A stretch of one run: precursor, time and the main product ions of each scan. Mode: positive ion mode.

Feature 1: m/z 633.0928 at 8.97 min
630.4172:100 630.0826:97 630.7517:58 631.0853:28 117.0962:18 175.1384:14 447.2940:13 389.2527:10 631.4158:10 133.0917:8 629.7348:8 157.1289:8 505.3378:7 89.0663:7

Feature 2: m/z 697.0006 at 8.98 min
117.0962:100 175.1371:66 389.2536:62 505.3367:62 233.1776:60 447.2958:56 563.3797:51 621.4188:38 679.4612:34 186.1279:31 157.1272:28 313.2010:26 99.0858:26 115.0803:25

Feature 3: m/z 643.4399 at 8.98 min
117.0960:100 389.2537:87 447.2949:83 505.3335:81 133.0896:68 175.1384:65 157.1248:51 563.3818:44 177.1169:43 87.0504:40 313.2004:39 640.4030:39 89.0659:38 437.2374:37

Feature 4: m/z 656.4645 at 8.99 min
654.0869:100 654.4216:92 654.7546:66 447.2921:65 117.0965:58 175.1391:53 389.2521:50 505.3372:44 597.3444:32 563.3757:32 133.0918:30 313.2017:28 630.4146:28 621.4162:26

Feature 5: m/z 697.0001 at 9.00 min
117.0960:100 175.1381:91 693.7885:63 447.2939:51 563.3773:50 389.2532:50 505.3336:49 233.1775:46 693.4526:45 621.4198:38 694.1269:37 157.1263:30 679.4606:29 133.0908:29

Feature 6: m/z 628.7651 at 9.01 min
117.0958:100 447.2953:75 505.3351:59 175.1369:57 389.2516:53 563.3795:53 157.1261:40 99.0853:40 133.0910:40 625.3931:33 115.0800:32 313.2021:29 177.1164:28 393.2113:28

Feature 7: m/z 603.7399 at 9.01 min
601.0659:100 600.7320:95 601.3997:72 447.2969:30 389.2543:28 117.0956:27 601.7355:26 175.1369:20 563.3781:20 505.3313:20 103.0425:15 461.2754:15 377.1784:13 435.2206:13

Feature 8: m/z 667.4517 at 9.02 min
664.4337:100 117.0969:90 99.0863:69 175.1377:62 665.4280:55 133.0913:53 664.9401:49 115.0809:47 157.1276:46 644.7598:45 87.0503:45 645.0854:40 664.7656:40 177.1171:39

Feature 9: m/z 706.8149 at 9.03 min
117.0962:100 133.0911:67 175.1375:55 99.0856:45 177.1172:39 233.1787:34 648.7672:31 681.4402:30 89.0648:30 670.4621:28 115.0803:27 389.2498:27 579.3745:27 349.1870:26

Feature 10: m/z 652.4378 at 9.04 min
649.7584:100 649.4192:92 117.0958:64 650.0892:62 650.4138:55 133.0924:54 175.1377:50 630.0886:49 87.0511:48 115.0806:46 505.3354:44 103.0446:42 648.9341:42 477.2731:41

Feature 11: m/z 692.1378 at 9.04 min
117.0964:100 175.1374:75 133.0905:62 233.1774:46 505.3361:37 447.2915:37 689.1226:34 389.2487:34 177.1178:32 99.0854:32 688.7849:32 115.0802:31 157.1268:30 689.4554:28

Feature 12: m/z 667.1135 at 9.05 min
664.4335:100 117.0952:71 175.1360:54 664.0974:51 664.7690:45 133.0923:43 115.0808:43 99.0856:37 233.1773:37 89.0658:33 177.1165:31 665.1020:29 157.1262:29 563.3743:28

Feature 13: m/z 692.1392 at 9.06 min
117.0966:100 133.0912:72 175.1376:65 89.0657:46 115.0808:45 99.0857:44 177.1166:43 87.0503:43 505.3342:40 233.1793:37 389.2517:35 447.2947:33 563.3753:30 157.1264:29

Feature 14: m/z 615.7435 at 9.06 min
615.7413:100 447.2946:22 117.0963:18 505.3317:18 389.2499:15 563.3785:11 175.1369:10 581.3521:9 133.0907:8 313.2036:8 157.1270:7 506.3324:6 233.1780:6 331.2097:6

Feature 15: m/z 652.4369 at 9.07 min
103.0437:100 117.0958:99 649.4230:92 649.7523:84 648.9360:75 447.2961:63 175.1356:55 650.0865:55 233.1779:53 621.4167:50 630.0835:44 649.1915:44 630.4162:43 650.4152:42

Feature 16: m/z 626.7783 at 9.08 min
624.7376:100 355.0719:89 625.0732:86 223.0664:55 299.0651:44 285.0129:35 356.0741:31 359.0328:26 117.0959:25 371.1032:19 389.2537:17 225.0464:17 447.2923:17 505.3362:15

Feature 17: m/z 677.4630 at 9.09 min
117.0954:100 133.0903:78 175.1365:56 99.0865:51 674.4423:46 177.1164:42 115.0795:36 87.0510:34 674.1064:34 89.0656:32 157.1256:32 233.1776:30 623.3951:27 447.2914:24

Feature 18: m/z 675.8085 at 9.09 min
133.0912:100 117.0965:97 175.1367:84 673.4315:47 89.0656:45 674.1017:42 667.4221:40 99.0870:39 144.0828:39 673.7673:38 157.1259:37 389.2499:35 637.4122:33 233.1768:33

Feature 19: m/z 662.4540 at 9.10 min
659.4372:100 117.0961:86 133.0902:69 175.1368:66 659.7666:50 157.1268:42 89.0656:41 177.1189:38 435.2603:36 115.0810:36 99.0851:34 233.1799:33 447.2965:31 389.2503:30

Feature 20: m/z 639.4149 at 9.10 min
639.4153:100 87.0499:20 117.0960:17 175.1370:11 505.3350:11 447.2977:10 637.4242:9 389.2546:8 233.1778:8 637.6862:8 563.3743:7 615.4078:7 621.4164:6 133.0916:6

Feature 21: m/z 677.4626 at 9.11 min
117.0957:100 133.0900:69 175.1368:61 99.0860:57 389.2533:48 177.1176:46 447.2943:42 157.1264:41 89.0656:41 115.0801:39 674.4465:33 505.3306:30 87.0489:30 621.4205:29

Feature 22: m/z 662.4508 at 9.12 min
117.0966:100 659.4368:77 175.1366:73 133.0902:64 157.1263:44 233.1785:36 99.0850:36 177.1174:34 115.0808:32 447.2954:32 659.6987:31 89.0656:29 637.4178:29 505.3343:27

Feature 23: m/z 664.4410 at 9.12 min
664.4396:100 175.1371:12 117.0955:11 99.0857:10 133.0910:9 87.0497:8 563.3776:8 447.2867:7 389.2508:7 157.1264:7 505.3371:7 89.0660:7 661.4211:7 177.1168:6

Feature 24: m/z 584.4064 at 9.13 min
301.1568:100 389.2520:58 447.2937:50 299.1395:50 505.3337:43 117.0946:39 175.1352:30 331.2110:28 582.8661:28 563.3844:24 551.3464:24 377.2201:21 133.0908:21 371.2447:20

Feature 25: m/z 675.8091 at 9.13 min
117.0958:100 447.2943:84 175.1376:81 505.3355:80 133.0903:78 673.7729:76 673.4333:72 389.2529:63 563.3782:54 674.1017:53 177.1151:48 115.0800:46 99.0839:43 597.3472:41

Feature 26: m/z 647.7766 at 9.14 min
117.0968:100 644.7536:71 175.1380:69 157.1279:64 645.0914:62 133.0902:62 115.0804:54 233.1788:51 419.2643:47 99.0849:46 87.0497:44 447.2963:44 563.3668:36 505.3368:35

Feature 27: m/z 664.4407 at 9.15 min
664.4401:100 175.1383:11 117.0960:11 447.2920:10 133.0909:9 389.2502:9 177.1172:8 661.4170:7 505.3352:7 99.0856:7 87.0494:6 563.3751:6 233.1795:5 609.4127:5

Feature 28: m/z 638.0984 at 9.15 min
635.0887:100 634.7540:71 635.4219:55 117.0960:37 635.7545:27 389.2520:22 175.1362:21 447.2967:21 636.0897:12 563.3773:11 87.0492:11 363.1655:10 505.3373:10 233.1796:9

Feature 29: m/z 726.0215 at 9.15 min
117.0958:100 175.1374:70 447.2927:63 505.3374:56 389.2542:54 233.1787:44 563.3781:44 157.1261:41 621.4234:38 679.4575:38 331.2121:32 723.1412:31 99.0861:28 115.0811:28

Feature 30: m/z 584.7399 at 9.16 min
301.1574:100 389.2532:89 582.3714:76 299.1426:74 447.2965:62 117.0970:55 175.1383:45 505.3388:42 331.2145:33 313.2058:31 99.0867:31 157.1082:29 233.1768:29 377.2172:27

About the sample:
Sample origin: Mus musculus
Mass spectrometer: impact
Extract: 50% methanol
Latitude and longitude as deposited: 32.84 N, 117.26 W
Time: day 14 post-infection
Method: LC-MS C18 positive ESI, maXis Impact
Infection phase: post
Material: feces
Health: Chagas disease (infected)
Treatment: Trypanosoma cruzi infection (CL+Luc)
